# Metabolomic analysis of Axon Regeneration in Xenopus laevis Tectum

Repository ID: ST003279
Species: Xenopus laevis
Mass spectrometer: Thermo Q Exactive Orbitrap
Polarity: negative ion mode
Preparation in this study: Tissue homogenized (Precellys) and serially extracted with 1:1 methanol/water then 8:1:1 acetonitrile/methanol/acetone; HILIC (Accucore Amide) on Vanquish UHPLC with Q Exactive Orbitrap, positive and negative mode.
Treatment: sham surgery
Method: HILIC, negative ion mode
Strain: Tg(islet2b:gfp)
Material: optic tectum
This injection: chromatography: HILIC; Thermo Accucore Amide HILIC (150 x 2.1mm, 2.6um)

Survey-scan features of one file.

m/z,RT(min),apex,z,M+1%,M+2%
264.060,6.49,7.4e3,-,-,-
189.931,6.49,3.2e3,-,-,-
332.048,6.49,2.8e3,-,-,-
150.941,6.49,2.3e3,-,-,-
160.841,6.55,3.2e4,-,-,-
162.838,6.55,3.0e4,-,-,-
172.087,6.55,2.9e4,-,-,-
196.072,6.55,1.9e4,-,-,-
80.974,6.55,1.1e4,-,-,-
102.956,6.55,7.5e3,-,-,-
789.567,6.59,1.4e3,-,-,-
180.972,6.61,3.5e4,-,-,-
170.944,6.61,1.0e4,-,-,-
316.948,6.61,9.2e3,-,-,-
190.928,6.61,8.8e3,-,-,-
238.932,6.61,6.9e3,-,-,-
384.936,6.61,3.9e3,-,-,-
126.880,6.61,2.2e3,-,-,-
146.938,6.61,2.1e3,-,-,-
374.907,6.61,2.0e3,-,-,-
179.902,6.61,1.4e3,-,-,-
160.841,6.66,3.2e4,-,-,-
102.956,6.66,1.1e4,-,-,-
164.835,6.66,9.9e3,-,-,-
180.899,6.66,4.2e3,-,-,-
82.953,6.66,2.6e3,-,-,-
87.734,6.69,1.4e3,-,-,-
180.972,6.75,2.4e4,-,-,-
162.838,6.75,2.3e4,-,-,-
196.072,6.75,7.0e3,-,-,-
80.974,6.82,3.8e4,-,-,-
102.956,6.82,2.1e4,-,-,-
82.971,6.82,1.2e4,-,-,-
92.006,6.82,9.3e3,-,-,-
82.953,6.82,7.4e3,-,-,-
89.023,6.82,5.6e3,-,-,-
92.927,6.82,4.4e3,-,-,-
93.007,6.82,3.5e3,-,-,-
94.924,6.82,3.1e3,-,-,-
190.928,6.83,1.4e4,-,-,-
